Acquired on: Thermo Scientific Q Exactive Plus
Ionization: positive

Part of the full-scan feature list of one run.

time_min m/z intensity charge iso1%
10.50 703.765 5.2e5 3 111
10.52 538.332 3.2e6 - -
10.52 546.845 3.1e6 2 47
10.52 542.337 2.9e6 2 66
10.52 542.588 2.8e6 - -
10.52 546.594 2.7e6 2 71
10.52 538.081 2.7e6 2 71
10.52 533.824 2.6e6 2 71
10.52 551.603 2.3e6 - -
10.52 728.456 1.0e6 3 104
10.52 538.833 9.4e5 - -
10.52 526.285 9.3e5 2 47
10.52 534.577 8.7e5 - -
10.52 543.090 8.0e5 - -
10.52 519.563 7.8e5 2 63
10.52 536.992 5.0e5 - -
10.53 561.683 2.0e6 3 75
10.53 418.207 7.6e5 - -
10.53 556.008 6.3e5 - -
10.53 524.820 5.9e5 2 52
10.53 525.071 5.2e5 - -
10.54 543.590 2.5e6 - -
10.54 543.339 2.4e6 2 63
10.54 554.809 2.3e6 2 63
10.54 546.295 1.3e6 2 55
10.54 544.091 7.9e5 - -
10.54 718.440 6.6e5 3 70
10.54 329.183 5.8e5 1 25
10.56 557.851 3.6e6 - -
10.56 549.338 3.5e6 - -
10.56 553.344 3.4e6 2 67
10.56 549.087 3.2e6 2 66
10.56 557.601 3.0e6 2 70
10.56 545.081 3.0e6 - -
10.56 544.830 2.6e6 2 72
10.56 562.609 2.1e6 - -
10.56 558.353 1.1e6 - -
10.56 554.096 1.1e6 - -
10.56 539.333 1.0e6 - -
10.56 530.820 1.0e6 - -
10.56 530.570 9.9e5 2 59
10.56 545.583 9.4e5 - -
10.56 549.839 9.1e5 - -
10.56 534.826 9.1e5 2 66
10.56 526.564 8.1e5 1 21
10.56 743.131 7.9e5 3 110
10.56 535.077 7.7e5 - -
10.56 526.313 7.5e5 2 56
10.58 570.683 6.3e5 3 98
10.60 564.601 3.1e6 - -
10.60 560.094 2.8e6 2 57
10.60 560.345 2.7e6 - -
10.60 555.837 2.7e6 2 63
10.60 564.350 2.6e6 2 63
10.60 568.858 2.6e6 2 35
10.60 568.607 2.5e6 2 75
10.60 556.088 2.5e6 - -
10.60 554.597 2.4e6 - -
10.60 573.616 2.3e6 - -
10.60 554.346 2.2e6 2 70
10.60 576.693 1.3e6 - -
10.60 519.797 1.1e6 - -
10.60 560.846 8.9e5 - -
10.60 548.298 8.5e5 2 57
10.60 550.339 8.4e5 - -
10.60 565.103 8.3e5 - -
10.60 546.083 8.2e5 - -
10.60 537.322 8.2e5 2 57
10.60 541.827 8.1e5 1 23
10.60 757.806 7.8e5 3 106
10.60 556.590 7.4e5 - -
10.60 555.098 7.1e5 - -
10.60 537.570 6.9e5 1 19
10.60 541.576 6.4e5 2 79
10.60 565.007 5.7e5 - -
10.60 577.027 5.6e5 - -
10.60 536.078 4.6e5 - -
10.60 292.158 4.6e5 - -
10.62 576.822 2.3e6 2 55
10.62 568.309 1.2e6 2 63
10.62 547.084 5.0e5 2 39
10.62 464.285 4.8e5 - -
10.64 571.351 3.3e6 - -
10.64 579.864 3.0e6 - -
10.64 575.608 2.8e6 - -
10.64 579.613 2.7e6 2 67
10.64 571.100 2.7e6 2 77
10.64 567.094 2.7e6 2 36
10.64 575.357 2.6e6 2 77
10.64 584.622 2.4e6 - -
10.64 566.844 2.4e6 2 72
10.64 565.603 2.3e6 - -
10.64 565.353 2.0e6 2 84
10.64 591.033 1.5e6 3 94
10.64 571.853 1.0e6 - -
10.64 548.576 9.8e5 - -
10.64 576.109 9.5e5 - -
10.64 557.090 9.4e5 1 55
10.64 561.096 9.4e5 2 59
10.64 580.368 9.1e5 - -
10.64 548.326 8.4e5 2 68
10.64 556.839 8.2e5 2 67
10.64 561.347 8.1e5 - -
10.64 566.104 7.4e5 - -
10.64 546.833 5.1e5 2 64
10.65 576.358 2.4e6 2 64
10.65 552.582 9.0e5 2 67
10.65 552.833 8.9e5 1 25
10.65 585.358 7.6e5 3 64
10.65 772.482 5.7e5 3 107
10.65 579.683 4.7e5 3 93
10.67 590.871 2.8e6 2 50
10.67 590.620 2.7e6 2 71
10.67 578.101 2.7e6 - -
10.67 582.357 2.6e6 1 33
10.67 586.614 2.6e6 - -
10.67 576.609 2.3e6 - -
10.67 577.850 2.3e6 2 82
10.67 586.363 2.2e6 2 73
10.67 582.107 2.2e6 2 84
10.67 541.810 1.2e6 2 35
10.67 195.138 9.7e5 1 15
10.67 570.312 9.7e5 2 61
10.67 568.096 9.4e5 1 51
10.67 572.353 9.3e5 - -
10.67 582.859 8.9e5 2 97
10.67 578.603 8.7e5 - -
10.67 559.333 8.3e5 2 73
10.67 567.846 8.2e5 2 71
10.67 572.102 8.2e5 2 79
10.67 587.115 8.0e5 - -
10.67 563.840 7.6e5 - -
10.67 577.111 6.9e5 - -
10.67 230.175 6.7e5 - -
10.67 462.682 6.5e5 - -
10.67 524.282 6.3e5 2 63
10.67 213.148 5.7e5 - -
10.67 466.087 5.1e5 - -
10.67 533.297 5.1e5 - -
10.67 373.273 5.1e5 - -
10.67 462.481 4.9e5 - -
10.67 557.839 4.5e5 2 72
10.69 598.834 2.2e6 2 58
10.69 605.709 1.4e6 3 99
10.69 590.321 1.3e6 2 57
10.69 389.217 1.0e6 1 23
10.69 563.589 9.7e5 2 58
10.69 559.583 9.1e5 1 21
10.69 406.243 5.0e5 - -
10.69 600.033 4.8e5 - -
10.69 466.288 4.4e5 - -
10.70 163.039 2.4e6 1 9
10.72 601.877 2.1e6 - -
10.72 587.616 2.1e6 - -
10.72 589.107 2.0e6 2 36
10.72 606.635 2.0e6 - -
10.72 588.856 2.0e6 2 57
10.72 593.364 1.9e6 2 42
10.72 597.621 1.9e6 2 41
10.72 601.626 1.9e6 2 93
10.72 587.365 1.8e6 2 78
10.72 593.113 1.6e6 2 85
10.72 597.370 1.5e6 2 86
10.72 488.514 9.9e5 - -
10.72 488.313 9.3e5 - -
10.72 471.488 7.6e5 - -
10.72 488.714 7.0e5 - -
10.72 570.590 6.9e5 1 19
10.72 574.596 6.8e5 2 78
10.72 578.852 6.8e5 2 84
10.72 602.379 6.7e5 - -
10.72 570.339 6.6e5 2 68
10.72 474.692 6.5e5 - -
10.72 485.109 6.2e5 - -
10.72 588.118 5.7e5 - -
10.72 471.688 5.2e5 - -
10.72 475.093 4.7e5 - -
10.72 478.298 4.6e5 - -
10.73 414.336 1.1e6 1 22
10.73 579.103 8.8e5 1 49
10.73 474.893 8.4e5 - -
10.73 574.847 8.2e5 2 37
10.73 462.233 7.6e5 1 22
10.73 471.287 7.5e5 - -
10.74 563.823 1.0e6 - -
10.74 620.719 9.9e5 - -
10.74 592.325 8.1e5 2 57
10.74 609.329 5.3e5 1 42
10.74 621.053 4.9e5 - -
10.74 614.709 4.6e5 3 89
10.74 555.310 4.4e5 - -
10.76 616.890 3.7e6 2 95
10.76 612.884 2.0e6 - -
10.76 608.627 1.9e6 - -
10.76 598.622 1.9e6 - -
10.76 604.371 1.7e6 - -
10.76 497.319 1.7e6 - -
10.76 612.633 1.6e6 2 83
10.76 598.372 1.6e6 2 73
10.76 620.848 1.5e6 2 65
10.76 600.114 1.5e6 2 40
10.76 604.120 1.5e6 2 85
10.76 497.119 1.3e6 - -
10.76 599.863 1.3e6 2 86
10.76 608.376 1.2e6 2 97
10.76 497.520 1.2e6 - -
10.76 483.698 9.9e5 - -
10.76 480.293 9.0e5 - -
10.76 612.334 8.7e5 2 66
10.76 493.914 8.0e5 - -
10.76 480.092 7.4e5 - -
10.76 483.899 7.4e5 - -
10.76 594.364 7.4e5 - -
10.76 483.497 7.1e5 - -
10.76 493.713 6.5e5 - -
10.76 581.596 6.3e5 - -
10.76 585.602 6.2e5 2 81
10.76 497.720 6.2e5 - -
10.76 594.115 6.0e5 2 97
10.76 613.386 5.9e5 - -
10.76 589.859 5.8e5 2 77
10.76 590.109 5.8e5 - -
10.76 487.103 5.8e5 - -
10.76 487.304 5.7e5 - -
10.76 480.494 5.7e5 - -
10.76 490.509 5.7e5 - -
10.76 585.854 5.7e5 - -
10.76 599.124 5.7e5 - -
10.76 604.873 5.6e5 - -
10.76 486.903 5.1e5 - -
10.76 494.115 5.0e5 - -
10.76 581.349 5.0e5 2 81
10.76 609.129 4.8e5 - -
10.76 490.710 4.5e5 - -
10.80 628.147 3.1e6 2 41
10.80 627.896 2.8e6 2 91
10.80 506.124 2.6e6 - -
10.80 505.924 2.1e6 - -
10.80 506.325 2.0e6 - -
10.80 609.629 1.6e6 - -
10.80 615.377 1.4e6 - -
10.80 623.890 1.4e6 - -
10.80 619.634 1.4e6 - -
10.80 609.378 1.3e6 2 92
10.80 611.120 1.2e6 2 37
10.80 623.639 1.1e6 2 99
10.80 610.869 1.1e6 2 95
10.80 615.126 1.1e6 2 94
10.80 489.098 1.0e6 - -
10.80 506.525 9.9e5 - -
10.80 492.503 9.7e5 - -
10.80 619.383 9.0e5 2 94
10.80 635.060 8.8e5 3 93
10.80 502.719 8.1e5 - -
10.80 495.908 8.0e5 - -
10.80 499.313 7.7e5 - -
10.80 492.302 7.4e5 - -
10.80 488.897 7.3e5 1 26
10.80 492.704 6.7e5 - -
10.80 502.519 6.7e5 - -
10.80 495.708 6.6e5 - -
10.80 489.299 6.4e5 - -
10.80 496.109 6.4e5 - -
10.80 502.920 6.0e5 - -
10.80 605.373 6.0e5 - -
10.80 499.514 6.0e5 - -
10.80 499.113 5.9e5 - -
10.80 610.131 5.6e5 - -
10.80 605.122 5.6e5 2 70
10.80 592.603 5.6e5 - -
10.80 624.394 5.2e5 - -
10.80 601.116 5.2e5 - -
10.80 596.609 5.2e5 2 69
10.80 596.859 4.8e5 1 30
10.80 506.726 4.8e5 - -
10.80 615.878 4.7e5 - -
10.80 592.352 4.6e5 2 70
10.80 620.135 4.5e5 - -
10.80 600.865 4.3e5 2 71
10.80 591.110 4.3e5 2 36
10.81 651.374 3.7e6 2 68
10.81 642.861 1.3e6 2 68
10.81 614.338 7.2e5 2 60
10.81 634.347 7.2e5 2 66
10.82 514.929 3.5e6 - -
10.82 514.729 2.6e6 - -
10.82 639.153 2.3e6 2 40
10.82 515.130 2.3e6 - -
10.82 638.902 2.0e6 2 103
10.82 620.635 1.5e6 2 38
10.82 515.331 1.4e6 - -
10.82 620.385 1.3e6 2 76
10.82 501.308 1.1e6 - -
10.82 634.897 1.1e6 2 74
10.82 626.384 1.1e6 - -
10.82 511.524 1.0e6 - -
10.82 511.324 1.0e6 - -
10.82 630.640 1.0e6 - -
10.82 585.836 9.9e5 2 40
10.82 497.702 9.8e5 - -
10.82 634.646 9.4e5 2 80
10.82 497.903 9.3e5 - -
10.82 626.133 9.0e5 2 78
10.82 622.127 8.5e5 2 49
10.82 630.389 8.5e5 2 76
10.82 621.875 8.4e5 2 81
10.82 504.714 8.4e5 - -
10.82 501.107 8.1e5 - -
10.82 498.104 7.6e5 - -
10.82 508.119 7.4e5 - -
10.82 511.725 6.9e5 - -
10.82 504.914 5.9e5 - -
10.82 507.918 5.7e5 - -
10.82 515.531 5.3e5 - -
10.82 568.308 4.4e5 2 63
10.82 577.323 4.3e5 - -
10.84 491.810 8.1e5 2 41
10.84 501.509 7.8e5 - -
10.84 504.513 6.4e5 - -
10.84 492.061 6.3e5 - -
10.84 649.735 5.9e5 3 104
10.84 508.320 5.7e5 - -
10.84 616.379 5.0e5 - -
10.84 499.915 4.7e5 - -
10.86 523.735 3.2e6 - -
10.86 523.935 2.5e6 - -
10.86 523.534 2.2e6 - -
10.86 650.160 2.1e6 2 43
10.86 649.909 1.6e6 2 92
10.86 631.642 1.4e6 - -
10.86 506.708 1.4e6 - -
10.86 513.519 1.2e6 1 16
10.86 510.114 1.2e6 - -
10.86 520.329 1.2e6 - -
10.86 520.128 1.1e6 - -
10.86 524.136 1.1e6 - -
10.86 516.924 1.1e6 - -
10.86 631.391 1.1e6 2 88
10.86 645.903 1.0e6 - -
10.86 637.390 1.0e6 2 40
10.86 506.508 9.6e5 - -
10.86 517.125 9.3e5 - -
10.86 510.314 9.2e5 - -
10.86 520.530 9.1e5 - -
10.86 509.913 8.9e5 - -
10.86 637.139 8.6e5 2 76
10.86 633.133 8.6e5 2 39
10.86 641.647 8.6e5 - -
10.86 513.720 8.3e5 - -
10.86 513.318 8.0e5 - -
10.86 632.882 8.0e5 2 89
10.86 516.723 8.0e5 - -
10.86 506.909 7.9e5 - -
10.86 641.396 7.5e5 2 97
10.86 645.653 7.1e5 2 113
10.86 524.336 6.1e5 - -
10.86 510.515 5.9e5 - -
10.86 490.352 5.3e5 - -
10.86 614.364 5.1e5 2 60
10.86 507.110 5.1e5 - -
10.86 520.731 4.8e5 - -
10.86 508.921 4.8e5 - -
10.86 627.386 4.8e5 - -
10.86 632.144 4.7e5 - -
10.86 613.123 4.5e5 - -
10.86 623.129 4.5e5 - -
10.86 517.326 4.4e5 - -
10.88 549.343 2.0e6 - -
10.88 607.348 1.6e6 2 60
10.88 664.874 1.3e6 2 64
10.88 656.360 8.2e5 2 61
10.88 636.351 7.7e5 2 49
10.88 506.259 6.5e5 - -
10.88 614.616 4.5e5 - -
10.88 508.720 4.5e5 - -
10.88 618.872 4.3e5 2 39
10.89 532.540 3.6e6 - -
10.89 532.741 2.8e6 - -
10.89 532.941 1.5e6 - -
10.89 661.167 1.5e6 2 45
10.89 518.919 1.4e6 - -
10.89 660.916 1.3e6 2 104
10.89 529.135 1.0e6 - -
10.89 642.649 1.0e6 - -
10.89 515.715 9.9e5 - -
10.89 522.324 9.8e5 - -
10.89 519.120 9.8e5 - -
10.89 525.730 9.7e5 - -
10.89 528.934 8.5e5 - -
10.89 529.336 8.4e5 - -
10.89 525.529 8.0e5 - -
10.89 522.525 7.9e5 - -
10.89 503.067 7.5e5 - -
10.89 525.930 7.4e5 - -
10.89 644.140 7.2e5 2 42
10.89 502.817 7.0e5 2 50
10.89 643.889 6.6e5 2 93
10.89 250.112 6.4e5 - -
10.89 598.835 6.3e5 2 65
10.89 656.659 6.3e5 2 79
